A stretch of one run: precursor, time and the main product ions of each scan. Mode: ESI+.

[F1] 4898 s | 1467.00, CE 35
1426.651: 100 | 1227.625: 61

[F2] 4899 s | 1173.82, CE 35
1152.062: 100 | 1155.438: 77 | 1126.269: 68 | 547.336: 29 | 1024.910: 25 | 577.376: 19 | 1156.283: 11

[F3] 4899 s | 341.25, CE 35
323.343: 100 | 305.223: 4 | 188.980: 3 | 161.183: 2

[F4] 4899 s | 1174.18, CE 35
1155.710: 100 | 1126.341: 96 | 1152.094: 69 | 1000.670: 31 | 1016.647: 29 | 954.697: 17 | 441.481: 17 | 979.006: 14 | 684.275: 11 | 898.727: 11 | 891.983: 9 | 1157.345: 8 | 598.227: 6 | 980.670: 6 | 1099.632: 6 | 941.823: 5 | 669.477: 5 | 1129.422: 5 | 626.331: 3

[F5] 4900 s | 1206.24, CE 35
1187.922: 100 | 1182.236: 15 | 1111.048: 11 | 1163.635: 9 | 1161.786: 9 | 1158.386: 6 | 1144.714: 3

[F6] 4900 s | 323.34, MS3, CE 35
305.254: 100 | 197.093: 72 | 245.358: 45 | 247.466: 36 | 204.939: 21 | 287.162: 20 | 277.101: 18 | 92.921: 18 | 208.926: 17 | 130.871: 12 | 265.067: 12 | 281.105: 12 | 223.083: 11 | 165.306: 10 | 123.088: 10 | 132.389: 9 | 135.166: 8 | 211.342: 6 | 170.892: 6 | 267.141: 5 | 183.162: 5

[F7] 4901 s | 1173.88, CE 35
1155.523: 100 | 1022.222: 28 | 993.712: 12 | 1047.636: 10 | 1028.723: 8 | 949.057: 8 | 1124.365: 7 | 867.816: 7 | 1122.634: 6 | 1017.927: 6 | 1083.350: 6 | 1106.498: 6 | 868.847: 5 | 1002.796: 4 | 814.808: 4 | 954.385: 3 | 779.126: 3 | 996.184: 3 | 1001.501: 2 | 626.517: 2 | 1145.235: 2

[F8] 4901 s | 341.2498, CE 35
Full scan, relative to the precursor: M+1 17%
323.332: 100 | 149.138: 5 | 247.305: 4 | 215.225: 3 | 161.098: 3 | 134.901: 3 | 219.056: 2 | 265.199: 2 | 159.007: 2

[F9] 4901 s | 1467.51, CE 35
946.344: 100 | 899.557: 53 | 1208.662: 22 | 1430.808: 19

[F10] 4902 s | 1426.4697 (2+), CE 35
1966.863: 100 | 1989.785: 48 | 1938.255: 37 | 1932.068: 31 | 1864.540: 23 | 1806.827: 18 | 1991.215: 17 | 1826.019: 14 | 1905.215: 11 | 1941.586: 11 | 1857.993: 11 | 1977.018: 10 | 1887.938: 10 | 1997.490: 9 | 1949.062: 9 | 1940.735: 8 | 1802.790: 7 | 1935.742: 7 | 1886.184: 7 | 1917.612: 6 | 1967.997: 6 | 1922.959: 5

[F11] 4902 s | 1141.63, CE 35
856.980: 100 | 817.473: 21 | 920.087: 13

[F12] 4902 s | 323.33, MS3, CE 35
305.196: 100 | 245.319: 50 | 247.179: 41 | 149.111: 26 | 183.005: 24 | 281.198: 20 | 169.078: 20 | 197.112: 15 | 142.963: 13 | 225.019: 13 | 167.062: 12 | 287.327: 12 | 190.869: 12 | 227.278: 11 | 163.255: 11 | 179.115: 10 | 239.231: 10 | 119.041: 9 | 171.001: 9 | 185.109: 8 | 161.011: 8 | 267.248: 8

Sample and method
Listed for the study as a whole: food metagenome, blank sample
Mass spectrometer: LTQ-FT (Thermo Fisher Scientific)
Run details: organism: food metagenome; food: Honey
Dataset: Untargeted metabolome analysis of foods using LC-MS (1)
